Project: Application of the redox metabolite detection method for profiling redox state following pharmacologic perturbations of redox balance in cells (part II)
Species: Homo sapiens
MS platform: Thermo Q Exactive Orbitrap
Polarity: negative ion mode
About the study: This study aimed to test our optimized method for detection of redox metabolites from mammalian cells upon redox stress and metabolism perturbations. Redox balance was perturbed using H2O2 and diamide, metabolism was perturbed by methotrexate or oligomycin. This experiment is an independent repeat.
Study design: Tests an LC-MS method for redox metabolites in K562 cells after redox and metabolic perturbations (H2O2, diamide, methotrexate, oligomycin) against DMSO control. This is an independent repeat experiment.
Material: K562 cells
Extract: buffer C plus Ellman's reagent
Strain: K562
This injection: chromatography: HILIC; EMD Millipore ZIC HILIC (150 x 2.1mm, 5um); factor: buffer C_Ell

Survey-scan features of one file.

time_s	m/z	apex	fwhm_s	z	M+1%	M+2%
609	115.076	3.8e5	52	-	-	-
609	232.946	2.0e5	15	-	-	-
609	817.115	1.9e5	11	-	-	-
609	227.202	1.8e5	72	1	16	-
609	176.936	1.7e5	11	-	-	-
609	755.081	1.5e5	15	-	-	-
609	377.034	1.2e5	11	2	31	-
609	231.998	1.2e5	9	-	-	-
609	243.099	1.2e5	11	-	-	-
609	98.025	1.0e5	43	-	-	-
609	113.055	9.4e4	11	-	-	-
609	164.057	9.1e4	22	-	-	-
609	261.038	8.8e4	9	-	-	-
609	563.071	7.7e4	12	-	-	-
609	163.062	7.4e4	41	-	-	-
609	288.918	5.8e4	5	-	-	-
610	484.075	1.4e5	10	1	7	-
610	494.048	1.1e5	11	-	-	-
611	73.030	9.3e5	15	-	-	-
611	91.022	8.8e5	13	-	-	-
611	143.108	6.5e5	230	-	-	-
611	380.027	5.7e5	9	1	16	-
611	152.989	2.9e5	65	-	-	-
611	112.988	2.8e5	13	-	-	-
611	199.171	2.5e5	184	-	-	-
611	186.953	2.0e5	19	-	-	-
611	322.045	1.1e5	12	-	-	-
611	402.057	1.1e5	12	-	-	-
611	335.018	8.9e4	19	-	-	-
611	203.068	8.7e4	11	-	-	-
611	111.020	8.6e4	15	-	-	-
611	290.089	8.6e4	10	-	-	-
611	197.996	7.7e4	17	-	-	-
611	311.977	7.3e4	10	-	-	-
611	277.956	7.1e4	11	-	-	-
611	158.127	7.0e4	35	-	-	-
611	294.050	7.0e4	12	-	-	-
611	193.036	6.5e4	13	-	-	-
611	246.968	6.2e4	13	-	-	-
611	288.006	6.0e4	8	-	-	-
612	591.064	1.1e5	7	-	-	-
613	628.060	4.3e5	14	1	22	-
613	202.072	2.2e5	17	-	-	-
613	447.942	1.8e5	7	-	-	-
613	248.957	1.4e5	9	-	-	-
613	465.066	1.3e5	13	1	32	-
613	443.036	1.2e5	7	-	-	-
613	789.146	8.4e4	13	-	-	-
613	239.140	7.3e4	30	-	-	-
613	564.964	7.2e4	11	-	-	-
613	341.005	6.5e4	11	-	-	-
613	123.902	6.5e4	26	-	-	-
613	187.098	6.3e4	28	-	-	-
614	377.014	4.1e5	10	1	15	-
615	258.039	5.0e5	11	-	-	-
615	260.024	4.4e5	13	1	12	-
615	839.100	1.9e5	15	-	-	-
615	402.010	7.9e4	10	-	-	-
615	212.003	7.2e4	30	-	-	-
615	116.983	6.2e4	26	-	-	-
618	74.994	7.2e4	17	-	-	-
618	190.973	6.4e4	9	-	-	-
620	382.551	1.8e5	12	1	12	-
620	297.883	1.7e5	26	-	-	-
620	369.057	1.0e5	16	-	-	-
620	399.011	9.4e4	10	-	-	-
620	866.131	8.8e4	13	-	-	-
620	116.072	8.6e4	39	-	-	-
620	197.996	8.1e4	26	-	-	-
620	229.083	7.4e4	16	-	-	-
620	383.000	5.9e4	6	-	-	-
622	253.050	7.0e5	11	1	5	-
622	419.069	5.6e5	17	1	14	-
622	130.023	4.7e5	22	1	17	-
622	142.999	9.9e4	45	-	-	-
622	511.963	9.6e4	16	-	-	-
622	135.045	9.3e4	41	-	-	-
622	175.033	8.8e4	9	-	-	-
622	147.036	8.5e4	13	-	-	-
622	171.066	6.8e4	22	-	-	-
622	374.087	6.2e4	13	-	-	-
622	403.063	6.1e4	15	-	-	-
622	432.559	6.0e4	12	2	42	-
623	425.004	1.8e5	16	1	17	-
624	295.886	2.0e5	36	1	10	-
624	489.994	2.0e5	20	-	-	-
624	130.999	1.3e5	24	-	-	-
624	155.001	1.2e5	17	-	-	-
624	263.097	1.0e5	26	1	20	-
624	118.005	9.7e4	58	-	-	-
624	171.041	9.3e4	15	-	-	-
624	233.078	9.1e4	16	-	-	-
624	380.048	8.6e4	12	-	-	-
624	169.099	7.5e4	32	-	-	-
624	459.906	6.8e4	35	-	-	-
624	120.013	5.8e4	11	-	-	-
625	439.050	2.6e5	12	1	18	40
626	421.040	8.8e5	12	1	12	24
626	239.017	6.9e5	12	1	8	-
626	347.041	5.8e5	13	1	13	-
626	152.981	3.5e5	15	-	-	-
626	90.971	2.8e5	60	-	-	-
626	210.034	2.3e5	20	-	-	-
626	405.030	1.8e5	11	-	-	-
626	76.970	1.4e5	174	-	-	-
626	166.996	1.2e5	9	-	-	-
626	105.038	1.2e5	9	-	-	-
626	213.002	8.8e4	15	-	-	-
626	260.999	6.2e4	11	-	-	-
626	337.042	6.1e4	9	-	-	-
627	231.028	3.1e5	12	-	-	-
627	281.028	1.1e5	10	-	-	-
628	112.988	2.5e5	9	-	-	-
628	402.062	1.9e5	16	-	-	-
628	343.029	1.7e5	11	1	18	-
628	228.997	1.6e5	9	-	-	-
628	361.039	9.6e4	9	1	26	-
628	504.010	8.6e4	14	-	-	-
628	295.071	8.2e4	13	-	-	-
628	266.088	7.9e4	9	-	-	-
630	399.043	7.6e4	10	-	-	-
631	409.044	8.2e5	6	1	16	-
631	425.039	5.4e5	6	-	-	-
631	391.033	4.7e5	7	1	15	-
631	427.055	3.3e5	4	-	-	-
631	437.035	2.9e5	9	1	13	-
631	140.012	2.8e5	13	-	-	-
631	408.048	1.8e5	6	-	-	-
631	310.979	1.6e5	6	1	25	-
631	424.042	1.4e5	6	-	-	-
631	390.037	1.2e5	10	-	-	-
631	408.957	1.2e5	4	-	-	-
631	248.978	1.1e5	4	-	-	-
631	426.057	1.0e5	7	-	-	-
631	230.968	8.4e4	6	-	-	-
632	407.028	5.2e5	7	1	12	-
632	406.033	1.5e5	7	-	-	-
632	423.023	1.5e5	5	-	-	-
632	440.999	8.4e4	12	-	-	-
632	399.011	6.3e4	5	-	-	-
633	307.008	5.8e5	11	-	-	-
633	239.035	2.7e5	9	-	-	-
633	303.049	2.7e5	9	1	3	-
633	279.940	2.1e5	9	-	-	-
633	308.005	2.1e5	11	-	-	-
633	280.036	2.0e5	16	-	-	-
633	278.947	1.6e5	5	1	23	-
633	336.888	1.5e5	4	-	-	-
633	446.948	1.4e5	7	-	-	-
633	409.960	1.4e5	5	-	-	-
633	459.032	1.3e5	5	-	-	-
633	424.966	1.2e5	7	-	-	-
633	453.994	1.0e5	10	-	-	-
633	260.089	9.8e4	19	-	-	-
633	525.942	9.5e4	3	-	-	-
633	329.005	8.2e4	3	-	-	-
633	544.926	7.8e4	4	-	-	-
633	489.042	7.5e4	9	-	-	-
633	445.018	6.9e4	9	-	-	-
633	520.964	6.3e4	6	-	-	-
633	152.036	6.2e4	26	-	-	-
633	200.986	5.8e4	15	-	-	-
634	434.865	2.8e5	17	-	-	-
634	532.843	2.7e5	16	-	-	-
634	630.822	1.5e5	17	-	-	-
634	573.968	1.3e5	15	-	-	-
634	322.045	6.9e4	10	-	-	-
634	601.033	6.1e4	8	1	15	-
635	412.871	3.1e5	14	1	16	-
635	194.936	2.2e5	9	-	-	-
635	261.027	1.3e5	23	-	-	-
635	245.007	9.3e4	11	-	-	-
635	330.871	8.4e4	21	-	-	-
635	448.912	8.1e4	9	-	-	-
635	237.989	6.6e4	8	-	-	-
635	336.062	5.9e4	7	-	-	-
636	343.949	6.9e5	10	1	9	6
637	390.901	1.0e6	15	-	-	-
637	96.972	3.2e5	15	-	-	-
637	475.990	2.5e5	14	-	-	-
637	436.829	2.2e5	14	-	-	-
637	405.983	2.1e5	11	-	-	-
637	624.804	2.0e5	15	-	-	-
637	586.856	1.9e5	9	-	-	-
637	103.004	1.8e5	9	-	-	-
637	308.058	1.7e5	14	-	-	-
637	171.103	1.4e5	158	-	-	-
637	608.837	1.4e5	13	-	-	-
637	96.995	1.3e5	6	-	-	-
637	378.013	1.1e5	11	-	-	-
637	74.991	1.1e5	173	-	-	-
637	96.976	1.0e5	9	-	-	-
637	228.028	9.8e4	21	-	-	-
637	154.981	9.2e4	9	-	-	-
637	132.946	8.8e4	11	-	-	-
637	316.870	8.6e4	10	-	-	-
637	210.018	8.0e4	9	-	-	-
637	264.952	7.9e4	7	-	-	-
637	136.950	7.8e4	11	-	-	-
637	143.072	6.9e4	45	-	-	-
